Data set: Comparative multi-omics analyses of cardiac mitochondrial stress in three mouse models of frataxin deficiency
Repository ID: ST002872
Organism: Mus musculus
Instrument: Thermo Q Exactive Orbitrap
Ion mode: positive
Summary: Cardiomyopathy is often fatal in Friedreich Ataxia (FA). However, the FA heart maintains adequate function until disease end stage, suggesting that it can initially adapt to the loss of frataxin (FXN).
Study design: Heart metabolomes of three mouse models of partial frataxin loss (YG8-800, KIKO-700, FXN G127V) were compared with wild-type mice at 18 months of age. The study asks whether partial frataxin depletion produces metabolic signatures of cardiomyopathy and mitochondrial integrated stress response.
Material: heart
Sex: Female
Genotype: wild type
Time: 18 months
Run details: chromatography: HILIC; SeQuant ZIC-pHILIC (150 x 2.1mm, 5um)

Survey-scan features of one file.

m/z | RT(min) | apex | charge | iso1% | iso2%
435.161 | 10.94 | 5.8e4 | - | - | -
136.040 | 10.94 | 5.2e4 | - | - | -
537.223 | 10.96 | 4.3e5 | 1 | 24 | -
250.093 | 10.96 | 2.5e5 | - | - | -
272.172 | 10.96 | 2.5e5 | - | - | -
315.239 | 10.96 | 1.8e5 | - | - | -
237.054 | 10.96 | 1.6e5 | - | - | -
359.156 | 10.96 | 1.5e5 | - | - | -
298.097 | 10.96 | 1.5e5 | - | - | -
637.136 | 10.96 | 1.5e5 | - | - | -
176.092 | 10.96 | 1.3e5 | - | - | -
88.039 | 10.96 | 1.1e5 | - | - | -
142.050 | 10.96 | 7.9e4 | - | - | -
332.146 | 10.96 | 7.6e4 | - | - | -
688.112 | 10.96 | 7.2e4 | - | - | -
473.120 | 10.96 | 6.5e4 | - | - | -
178.072 | 10.96 | 5.9e4 | - | - | -
172.116 | 10.96 | 5.8e4 | - | - | -
142.061 | 10.96 | 5.2e4 | - | - | -
563.127 | 10.98 | 2.9e5 | - | - | -
198.085 | 10.98 | 1.7e5 | - | - | -
262.142 | 10.98 | 9.3e4 | - | - | -
294.228 | 10.98 | 8.9e4 | - | - | -
304.176 | 10.98 | 7.2e4 | - | - | -
210.170 | 10.98 | 6.0e4 | - | - | -
174.076 | 10.98 | 5.8e4 | - | - | -
112.087 | 10.98 | 5.4e4 | - | - | -
173.129 | 10.98 | 4.8e4 | - | - | -
277.201 | 10.98 | 4.5e4 | - | - | -
128.082 | 10.98 | 4.3e4 | - | - | -
124.087 | 11.00 | 3.3e5 | - | - | -
213.051 | 11.00 | 1.9e5 | - | - | -
164.092 | 11.00 | 1.6e5 | - | - | -
333.570 | 11.00 | 1.5e5 | - | - | -
70.065 | 11.00 | 1.4e5 | - | - | -
133.097 | 11.00 | 1.4e5 | - | - | -
158.093 | 11.00 | 1.1e5 | - | - | -
215.158 | 11.00 | 7.2e4 | - | - | -
164.074 | 11.00 | 5.7e4 | - | - | -
144.138 | 11.00 | 5.7e4 | - | - | -
181.097 | 11.00 | 5.5e4 | - | - | -
387.190 | 11.00 | 5.4e4 | - | - | -
717.116 | 11.02 | 2.2e5 | 1 | 23 | -
351.199 | 11.02 | 1.6e5 | - | - | -
371.056 | 11.02 | 1.3e5 | - | - | -
160.074 | 11.02 | 1.0e5 | - | - | -
373.172 | 11.02 | 1.0e5 | - | - | -
427.046 | 11.02 | 1.0e5 | - | - | -
119.060 | 11.02 | 8.6e4 | - | - | -
833.241 | 11.02 | 4.9e4 | - | - | -
668.138 | 11.04 | 3.0e5 | - | - | -
114.055 | 11.04 | 2.4e5 | - | - | -
130.098 | 11.04 | 1.4e5 | - | - | -
84.081 | 11.04 | 7.3e4 | - | - | -
176.097 | 11.06 | 3.4e5 | - | - | -
97.028 | 11.06 | 3.3e5 | - | - | -
115.087 | 11.06 | 3.3e5 | - | - | -
348.029 | 11.06 | 1.6e5 | - | - | -
141.066 | 11.06 | 1.5e5 | - | - | -
275.124 | 11.06 | 9.0e4 | - | - | -
97.027 | 11.06 | 8.3e4 | - | - | -
331.002 | 11.06 | 7.0e4 | - | - | -
411.065 | 11.06 | 5.2e4 | - | - | -
309.228 | 11.06 | 4.5e4 | - | - | -
74.013 | 11.08 | 2.0e5 | - | - | -
137.059 | 11.08 | 1.4e5 | - | - | -
159.070 | 11.08 | 1.2e5 | - | - | -
159.084 | 11.08 | 1.2e5 | - | - | -
541.148 | 11.08 | 1.2e5 | - | - | -
74.012 | 11.08 | 7.4e4 | - | - | -
201.107 | 11.08 | 7.3e4 | - | - | -
107.070 | 11.08 | 6.8e4 | - | - | -
178.087 | 11.08 | 6.0e4 | - | - | -
154.086 | 11.08 | 5.5e4 | - | - | -
77.236 | 11.10 | 3.0e5 | - | - | -
523.166 | 11.10 | 2.6e5 | - | - | -
98.984 | 11.10 | 1.5e5 | - | - | -
329.005 | 11.10 | 1.5e5 | - | - | -
238.092 | 11.10 | 1.2e5 | - | - | -
420.332 | 11.10 | 7.9e4 | - | - | -
146.118 | 11.10 | 7.1e4 | - | - | -
251.070 | 11.12 | 4.4e5 | 1 | 7 | -
97.028 | 11.12 | 3.9e5 | - | - | -
349.082 | 11.12 | 1.3e5 | - | - | -
119.035 | 11.12 | 1.1e5 | - | - | -
70.065 | 11.12 | 1.1e5 | - | - | -
252.108 | 11.12 | 1.0e5 | - | - | -
160.062 | 11.12 | 1.0e5 | - | - | -
155.118 | 11.12 | 6.5e4 | - | - | -
77.347 | 11.12 | 6.3e4 | - | - | -
669.140 | 11.12 | 6.1e4 | - | - | -
154.061 | 11.12 | 3.4e4 | - | - | -
87.267 | 11.12 | 3.4e4 | - | - | -
184.062 | 11.14 | 3.3e5 | - | - | -
87.016 | 11.14 | 2.9e5 | - | - | -
348.036 | 11.14 | 2.7e5 | - | - | -
77.234 | 11.14 | 1.0e5 | - | - | -
348.242 | 11.14 | 6.7e4 | - | - | -
202.108 | 11.14 | 5.5e4 | - | - | -
430.061 | 11.14 | 3.8e4 | - | - | -
125.000 | 11.16 | 3.8e5 | - | - | -
348.099 | 11.16 | 3.3e5 | - | - | -
635.138 | 11.16 | 1.4e5 | 1 | 18 | -
200.023 | 11.16 | 1.3e5 | - | - | -
726.192 | 11.16 | 1.2e5 | - | - | -
114.062 | 11.16 | 1.1e5 | - | - | -
359.169 | 11.16 | 9.8e4 | - | - | -
870.228 | 11.16 | 3.5e4 | - | - | -
524.169 | 11.16 | 3.5e4 | - | - | -
185.071 | 11.18 | 4.3e5 | - | - | -
98.984 | 11.18 | 1.9e5 | - | - | -
220.082 | 11.18 | 1.3e5 | - | - | -
157.097 | 11.18 | 7.0e4 | - | - | -
164.143 | 11.18 | 5.9e4 | - | - | -
191.082 | 11.18 | 5.2e4 | - | - | -
348.088 | 11.20 | 4.6e5 | - | - | -
128.143 | 11.20 | 1.2e5 | - | - | -
239.128 | 11.20 | 1.0e5 | - | - | -
183.062 | 11.20 | 5.8e4 | - | - | -
180.066 | 11.20 | 5.3e4 | - | - | -
487.065 | 11.20 | 5.0e4 | - | - | -
166.027 | 11.22 | 2.1e5 | - | - | -
184.060 | 11.22 | 2.1e5 | - | - | -
878.200 | 11.22 | 1.8e5 | - | - | -
164.136 | 11.22 | 8.2e4 | - | - | -
305.171 | 11.22 | 7.2e4 | - | - | -
206.056 | 11.24 | 3.7e5 | - | - | -
360.150 | 11.24 | 1.3e5 | - | - | -
140.011 | 11.24 | 1.3e5 | - | - | -
219.098 | 11.24 | 1.2e5 | - | - | -
457.169 | 11.24 | 9.6e4 | - | - | -
657.156 | 11.24 | 9.1e4 | - | - | -
308.062 | 11.24 | 9.1e4 | - | - | -
177.088 | 11.24 | 7.0e4 | - | - | -
483.187 | 11.24 | 6.9e4 | - | - | -
186.185 | 11.24 | 6.8e4 | - | - | -
482.198 | 11.24 | 6.3e4 | - | - | -
199.039 | 11.24 | 6.1e4 | - | - | -
832.240 | 11.24 | 5.9e4 | - | - | -
134.071 | 11.24 | 5.6e4 | - | - | -
591.103 | 11.24 | 5.5e4 | - | - | -
123.050 | 11.24 | 4.4e4 | - | - | -
308.073 | 11.26 | 4.6e5 | - | - | -
76.021 | 11.26 | 1.5e5 | - | - | -
193.144 | 11.26 | 1.4e5 | - | - | -
154.050 | 11.26 | 9.2e4 | - | - | -
320.091 | 11.26 | 8.0e4 | - | - | -
72.081 | 11.26 | 7.0e4 | - | - | -
153.077 | 11.26 | 6.6e4 | - | - | -
184.140 | 11.26 | 6.3e4 | - | - | -
154.086 | 11.26 | 5.6e4 | - | - | -
686.210 | 11.26 | 5.3e4 | - | - | -
72.793 | 11.26 | 4.3e4 | - | - | -
161.092 | 11.26 | 3.9e4 | - | - | -
174.113 | 11.26 | 3.8e4 | - | - | -
428.179 | 11.28 | 3.2e5 | 1 | 17 | -
287.037 | 11.28 | 1.5e5 | - | - | -
395.162 | 11.28 | 1.1e5 | - | - | -
250.086 | 11.28 | 6.5e4 | - | - | -
174.076 | 11.28 | 4.6e4 | - | - | -
165.114 | 11.28 | 4.6e4 | - | - | -
207.159 | 11.28 | 4.1e4 | - | - | -
553.119 | 11.28 | 4.0e4 | - | - | -
76.020 | 11.28 | 3.9e4 | - | - | -
233.059 | 11.30 | 3.7e5 | 1 | 10 | -
656.158 | 11.30 | 3.0e5 | - | - | -
77.021 | 11.30 | 1.5e5 | - | - | -
162.022 | 11.30 | 1.4e5 | - | - | -
401.110 | 11.30 | 1.2e5 | - | - | -
218.114 | 11.30 | 5.5e4 | - | - | -
188.128 | 11.30 | 5.1e4 | - | - | -
210.076 | 11.30 | 3.7e4 | - | - | -
245.059 | 11.32 | 9.9e4 | - | - | -
122.078 | 11.32 | 9.5e4 | - | - | -
387.064 | 11.32 | 7.2e4 | - | - | -
191.164 | 11.32 | 5.0e4 | - | - | -
173.129 | 11.32 | 3.7e4 | - | - | -
358.073 | 11.34 | 1.0e5 | - | - | -
962.239 | 11.34 | 8.9e4 | - | - | -
366.144 | 11.34 | 7.4e4 | - | - | -
114.062 | 11.34 | 6.6e4 | - | - | -
142.032 | 11.34 | 6.5e4 | - | - | -
128.082 | 11.34 | 5.6e4 | - | - | -
346.038 | 11.34 | 5.6e4 | - | - | -
153.102 | 11.34 | 5.4e4 | - | - | -
182.058 | 11.34 | 5.0e4 | - | - | -
456.201 | 11.34 | 5.0e4 | - | - | -
665.119 | 11.34 | 4.7e4 | - | - | -
186.113 | 11.34 | 4.7e4 | - | - | -
197.092 | 11.34 | 3.5e4 | - | - | -
133.076 | 11.34 | 3.4e4 | - | - | -
124.087 | 11.36 | 3.1e5 | - | - | -
156.042 | 11.36 | 6.4e4 | - | - | -
199.108 | 11.36 | 5.5e4 | - | - | -
336.140 | 11.36 | 5.4e4 | - | - | -
133.105 | 11.36 | 4.9e4 | - | - | -
156.066 | 11.36 | 3.4e4 | - | - | -
637.158 | 11.38 | 3.5e5 | 1 | 27 | -
519.179 | 11.38 | 2.6e5 | - | - | -
291.065 | 11.38 | 1.8e5 | - | - | -
